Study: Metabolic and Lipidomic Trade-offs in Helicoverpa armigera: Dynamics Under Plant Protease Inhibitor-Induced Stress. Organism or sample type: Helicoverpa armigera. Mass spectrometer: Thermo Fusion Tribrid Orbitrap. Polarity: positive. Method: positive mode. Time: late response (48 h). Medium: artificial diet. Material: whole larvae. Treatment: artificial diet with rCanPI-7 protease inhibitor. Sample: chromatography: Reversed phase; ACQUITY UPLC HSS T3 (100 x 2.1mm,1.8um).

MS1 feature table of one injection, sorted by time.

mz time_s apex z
922.6612 213 4.9e5 1
1010.6442 213 4.3e5 -
202.0763 213 3.8e5 -
986.6412 215 1.5e6 1
895.5989 215 1.4e6 1
395.2190 215 5.2e5 -
1005.6183 215 2.9e5 -
486.3100 217 1.5e6 -
486.2671 217 1.4e6 -
503.2924 217 1.4e6 -
986.6697 217 9.9e5 1
906.6303 217 6.9e5 -
448.3347 218 7.0e5 -
600.3489 218 6.3e5 -
246.6462 220 1.1e6 2
246.8970 220 6.9e5 -
246.6503 220 6.0e5 2
246.9009 220 3.9e5 -
485.3591 220 3.8e5 -
862.6041 222 1.0e6 1
485.2480 222 7.6e5 -
986.6863 222 5.9e5 -
615.3643 222 5.5e5 -
485.3192 223 9.9e5 -
502.3462 223 9.2e5 -
281.1880 223 5.1e5 -
462.2947 223 4.5e5 -
502.2729 225 5.8e5 -
321.2037 225 5.3e5 -
528.3291 227 1.3e6 -
303.1933 227 8.0e5 -
488.4723 227 7.0e5 -
482.1322 227 6.9e5 -
301.1776 227 3.0e5 -
285.1829 227 2.8e5 -
317.1724 227 1.7e5 -
498.9917 228 6.0e5 -
485.3251 228 5.4e5 -
324.2873 228 4.9e5 -
489.4854 228 1.9e5 -
994.6308 230 1.1e6 1
682.4691 230 9.0e5 1
456.2464 230 1.9e5 -
558.3745 232 4.9e5 1
638.4437 232 4.0e5 -
1015.6094 232 2.6e5 -
502.3872 234 2.2e5 -
319.2820 235 3.1e5 -
480.3331 235 2.0e5 -
1013.6034 237 1.0e6 -
485.2483 237 4.0e5 -
995.5599 237 3.4e5 -
601.3524 237 2.6e5 -
584.3909 237 1.6e5 -
353.1934 239 2.3e5 -
686.5006 240 1.1e6 1
1059.5352 240 2.7e5 1
613.3806 240 2.3e5 -
255.1725 240 1.2e5 -
485.2419 242 3.8e5 -
357.2975 242 2.3e5 -
642.4745 244 7.3e5 1
575.2555 244 6.2e5 1
536.3753 244 5.4e5 -
502.2541 244 2.7e5 -
414.3551 244 2.4e5 -
275.2561 244 1.9e5 -
526.4065 246 3.6e5 -
502.3476 246 3.2e5 -
336.3236 246 1.7e5 -
546.3395 246 1.7e5 -
305.2665 246 1.5e5 -
502.3658 246 1.3e5 -
530.3197 246 1.2e5 -
330.3344 247 1.5e5 -
643.2426 247 1.2e5 -
543.3390 249 7.3e5 -
1014.6062 249 7.2e5 -
598.4486 249 6.3e5 1
524.2683 249 2.1e5 -
498.9923 249 2.0e5 -
1016.6121 249 1.4e5 -
991.6073 251 1.6e5 -
489.2987 252 2.0e5 -
433.3002 252 9.0e4 -
536.3669 254 4.1e5 1
573.3862 254 3.9e5 1
989.5331 254 1.7e5 1
554.4220 256 4.1e5 1
572.3549 256 3.8e5 1
560.3544 256 2.4e5 -
984.5771 256 1.7e5 -
703.4669 256 1.3e5 -
494.3207 256 1.1e5 -
640.3914 258 8.7e5 1
352.3185 258 5.4e5 1
510.3972 258 3.4e5 1
527.2961 258 3.0e5 -
507.2863 258 2.7e5 -
530.3677 258 2.1e5 -
